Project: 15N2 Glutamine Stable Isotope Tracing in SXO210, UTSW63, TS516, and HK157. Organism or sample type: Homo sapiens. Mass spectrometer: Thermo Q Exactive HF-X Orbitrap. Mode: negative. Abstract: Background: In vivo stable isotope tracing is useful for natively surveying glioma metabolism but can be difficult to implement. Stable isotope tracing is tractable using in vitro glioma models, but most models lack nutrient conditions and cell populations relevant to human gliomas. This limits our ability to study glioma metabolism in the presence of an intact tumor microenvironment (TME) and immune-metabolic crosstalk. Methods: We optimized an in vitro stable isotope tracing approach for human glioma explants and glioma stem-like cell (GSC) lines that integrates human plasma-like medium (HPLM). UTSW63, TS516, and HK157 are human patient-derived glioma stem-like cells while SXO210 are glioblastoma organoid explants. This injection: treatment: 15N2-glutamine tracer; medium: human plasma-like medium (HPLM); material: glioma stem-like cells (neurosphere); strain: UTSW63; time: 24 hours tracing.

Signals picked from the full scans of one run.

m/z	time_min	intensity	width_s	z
328.984	6.47	1.7e5	69	-
198.038	6.47	1.2e5	7	-
381.009	6.47	4.1e4	22	-
119.031	6.47	3.7e4	9	-
140.985	6.49	2.2e5	12	-
540.912	6.49	4.2e4	48	-
212.032	6.51	1.2e5	7	-
154.048	6.51	5.1e4	8	-
201.049	6.51	4.9e4	8	-
259.011	6.51	4.1e4	57	-
209.010	6.51	4.0e4	32	-
338.070	6.51	3.5e4	6	-
199.033	6.53	2.5e5	8	-
198.074	6.53	1.6e5	8	-
256.067	6.53	9.0e4	7	-
251.101	6.53	7.9e4	5	-
119.059	6.53	6.6e4	46	-
172.014	6.53	6.2e4	8	-
272.045	6.53	4.7e4	6	-
215.007	6.53	4.3e4	7	-
125.025	6.53	4.1e4	20	-
101.080	6.53	3.4e4	20	-
111.020	6.55	2.7e5	12	-
155.009	6.55	1.7e5	9	-
196.072	6.55	1.5e5	8	-
187.038	6.55	6.3e4	7	-
211.082	6.55	6.1e4	7	-
284.990	6.57	4.0e4	16	-
564.930	6.57	3.8e4	61	-
210.038	6.61	1.8e5	7	-
147.066	6.61	1.6e5	8	-
213.012	6.61	1.6e5	7	-
150.017	6.61	8.4e4	6	-
209.004	6.61	5.9e4	12	-
232.020	6.61	4.1e4	5	-
346.916	6.61	3.5e4	13	-
112.985	6.63	3.7e5	8	-
187.009	6.63	2.7e5	9	1
140.986	6.63	2.6e5	6	-
202.987	6.63	1.8e5	11	-
91.003	6.63	1.5e5	7	-
128.959	6.63	9.3e4	7	-
172.994	6.63	6.1e4	6	-
166.993	6.63	4.9e4	28	-
119.011	6.63	4.6e4	9	-
256.086	6.63	4.3e4	8	-
269.012	6.63	4.1e4	19	-
160.977	6.63	3.4e4	7	-
142.975	6.65	5.7e5	9	-
105.019	6.65	2.7e5	7	-
248.939	6.65	6.2e4	9	-
84.991	6.65	5.0e4	9	-
222.976	6.65	4.6e4	9	-
264.913	6.65	3.5e4	16	-
330.942	6.65	3.4e4	12	-
338.043	6.67	1.1e5	8	-
401.097	6.67	5.6e4	9	-
305.078	6.67	5.5e4	5	-
257.057	6.67	4.6e4	9	-
144.973	6.67	3.8e4	16	-
124.974	6.67	3.6e4	9	-
156.955	6.67	3.6e4	9	-
319.094	6.68	5.6e5	8	1
259.073	6.68	5.5e5	8	1
322.069	6.68	2.5e5	8	-
156.993	6.68	1.0e5	42	-
295.050	6.68	9.8e4	8	-
497.172	6.68	8.0e4	6	-
357.050	6.68	5.3e4	9	-
423.079	6.68	5.1e4	9	-
439.053	6.68	5.1e4	7	-
212.079	6.68	4.9e4	27	-
297.047	6.68	4.6e4	6	-
417.071	6.68	4.3e4	8	-
156.998	6.68	3.9e4	26	-
275.047	6.70	1.9e5	9	-
335.068	6.70	1.9e5	8	-
341.076	6.70	1.0e5	8	-
397.042	6.70	4.0e4	7	-
521.056	6.70	3.9e4	5	-
238.989	6.70	3.7e4	26	-
203.029	6.70	3.6e4	64	-
105.019	6.72	1.1e5	15	-
237.023	6.72	6.4e4	9	-
224.847	6.72	6.1e4	25	-
416.972	6.72	3.8e4	19	-
141.007	6.72	3.7e4	25	-
478.985	6.72	3.4e4	23	-
238.088	6.72	3.3e4	6	-
174.992	6.74	1.9e5	64	-
256.995	6.74	5.5e4	41	-
236.992	6.76	2.2e5	67	1
299.006	6.76	1.1e5	23	-
270.935	6.76	7.7e4	39	-
336.971	6.76	3.3e4	36	-
294.960	6.76	3.3e4	66	-
202.026	6.78	1.7e5	66	-
365.031	6.78	1.0e5	46	-
285.026	6.78	4.2e4	20	-
159.077	6.80	1.1e5	6	-
278.986	6.80	1.0e5	63	-
410.987	6.80	8.0e4	66	-
132.982	6.80	5.4e4	70	-
157.027	6.80	4.8e4	20	-
254.948	6.80	4.6e4	16	-
299.002	6.80	4.0e4	26	-
482.870	6.80	3.4e4	23	-
167.009	6.80	3.4e4	15	-
223.020	6.82	2.6e5	69	-
426.961	6.82	1.2e5	66	-
463.009	6.82	5.9e4	13	-
447.034	6.82	5.5e4	18	-
466.953	6.82	5.4e4	12	-
387.026	6.82	4.5e4	25	-
338.998	6.82	4.2e4	25	-
226.002	6.82	3.7e4	6	-
400.998	6.82	3.5e4	14	-
418.974	6.82	3.3e4	18	-
146.046	6.84	2.4e5	7	-
141.048	6.84	2.0e5	9	-
263.012	6.84	1.2e5	68	-
156.993	6.84	8.0e4	16	-
124.991	6.84	6.6e4	8	-
458.909	6.84	5.6e4	22	-
381.010	6.84	5.2e4	19	-
458.966	6.84	4.0e4	22	-
220.119	6.84	3.6e4	5	-
284.029	6.84	3.3e4	13	-
360.932	6.86	1.8e5	64	-
119.059	6.86	6.1e4	58	-
320.997	6.86	5.8e4	33	-
318.995	6.86	4.9e4	19	-
396.983	6.86	4.2e4	43	-
201.113	6.86	3.3e4	11	-
305.023	6.88	1.1e5	61	-
345.015	6.88	1.0e5	56	-
403.000	6.88	6.6e4	26	-
508.964	6.88	4.8e4	20	-
176.056	6.88	4.5e4	13	-
128.010	6.90	5.1e5	55	1
141.047	6.90	1.9e5	18	-
137.035	6.90	1.2e5	7	-
232.979	6.90	1.1e5	62	-
300.025	6.90	6.1e4	9	-
278.043	6.90	5.9e4	9	-
382.028	6.90	3.8e4	6	-
141.008	6.90	3.6e4	13	-
102.019	6.92	7.0e5	6	-
262.069	6.92	1.4e5	8	-
202.048	6.92	1.0e5	8	-
186.997	6.92	9.2e4	7	-
125.001	6.92	8.6e4	29	-
184.022	6.92	5.3e4	7	-
360.046	6.92	3.5e4	5	-
124.003	6.92	3.3e4	39	-
284.051	6.94	6.0e4	9	-
218.022	6.94	5.1e4	8	-
157.061	6.94	4.5e4	20	-
119.036	6.98	4.0e4	11	-
144.030	6.98	3.9e4	54	-
160.999	6.98	3.3e4	84	-
157.027	7.00	3.4e4	12	-
125.025	7.00	3.3e4	11	-
75.009	7.02	4.1e5	9	-
170.997	7.02	3.2e5	8	-
173.957	7.02	1.1e5	89	-
127.015	7.02	1.1e5	96	-
196.059	7.02	3.7e4	6	-
212.015	7.02	3.4e4	36	-
113.061	7.02	3.3e4	18	-
174.077	7.04	2.0e5	6	-
347.932	7.06	4.3e4	19	-
155.947	7.06	3.5e4	56	-
185.082	7.06	3.2e4	42	-
102.056	7.10	2.1e5	8	-
228.018	7.10	1.4e5	11	-
340.924	7.11	3.8e4	32	-
152.995	7.13	4.1e5	6	-
234.999	7.13	4.0e4	5	-
156.965	7.13	3.4e4	28	-
116.972	7.15	4.9e5	23	-
78.959	7.15	1.5e5	4	-
145.062	7.15	3.4e4	15	-
160.010	7.15	3.2e4	18	-
294.051	7.19	1.7e5	7	-
398.036	7.19	1.2e5	8	-
360.080	7.19	1.1e5	8	-
281.052	7.19	8.1e4	7	-
480.039	7.19	6.0e4	7	-
414.010	7.19	5.2e4	7	-
278.077	7.21	4.8e5	8	1
78.959	7.21	3.8e5	6	-
254.033	7.21	2.7e5	8	1
382.062	7.21	1.1e5	7	1
274.051	7.21	9.4e4	7	-
415.138	7.21	8.4e4	6	-
378.134	7.21	8.1e4	8	-
373.991	7.21	7.8e4	9	-
376.137	7.21	6.3e4	8	-
358.018	7.21	6.2e4	7	-
